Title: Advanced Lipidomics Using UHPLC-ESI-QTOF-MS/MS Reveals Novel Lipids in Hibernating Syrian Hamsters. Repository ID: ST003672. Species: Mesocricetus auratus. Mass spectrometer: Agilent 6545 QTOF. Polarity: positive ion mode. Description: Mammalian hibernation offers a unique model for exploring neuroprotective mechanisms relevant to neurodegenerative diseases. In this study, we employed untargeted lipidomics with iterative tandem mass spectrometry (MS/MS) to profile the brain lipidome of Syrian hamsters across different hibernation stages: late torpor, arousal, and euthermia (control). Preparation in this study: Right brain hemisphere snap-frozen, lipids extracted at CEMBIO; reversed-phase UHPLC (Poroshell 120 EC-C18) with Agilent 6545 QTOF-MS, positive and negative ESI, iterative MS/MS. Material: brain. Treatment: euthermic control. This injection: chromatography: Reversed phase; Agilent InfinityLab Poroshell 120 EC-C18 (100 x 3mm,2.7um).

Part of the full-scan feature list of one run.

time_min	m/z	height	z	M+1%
4.22	479.405	5.5e2	-	-
4.24	499.519	1.4e3	1	36
4.24	552.403	1.2e3	-	-
4.24	524.451	7.0e2	-	-
4.24	212.200	5.7e2	-	-
4.25	310.310	3.1e3	-	-
4.25	525.426	1.1e3	-	-
4.25	571.431	1.0e3	2	49
4.25	1124.822	8.6e2	-	-
4.25	480.423	7.8e2	-	-
4.25	458.393	5.7e2	-	-
4.27	549.418	7.6e2	-	-
4.27	334.223	5.4e2	-	-
4.29	578.417	1.0e3	-	-
4.29	1080.796	9.1e2	1	63
4.30	439.343	1.8e3	-	-
4.30	455.382	1.3e3	-	-
4.30	558.426	8.3e2	-	-
4.30	144.927	5.9e2	-	-
4.30	514.422	5.5e2	-	-
4.32	456.369	2.2e3	1	39
4.32	429.289	1.6e3	1	29
4.32	782.666	1.2e3	-	-
4.32	529.231	1.0e3	-	-
4.32	572.452	1.0e3	-	-
4.32	396.456	9.6e2	-	-
4.32	314.305	8.9e2	-	-
4.32	485.282	7.9e2	-	-
4.32	573.410	7.6e2	-	-
4.32	172.097	6.6e2	-	-
4.32	656.530	6.3e2	-	-
4.32	528.435	6.1e2	-	-
4.32	521.394	5.5e2	-	-
4.32	569.454	5.4e2	-	-
4.32	140.069	5.3e2	-	-
4.32	673.526	5.3e2	-	-
4.34	783.663	5.0e3	1	53
4.34	747.592	3.4e3	1	44
4.34	395.305	2.8e3	1	24
4.34	106.966	2.3e3	-	-
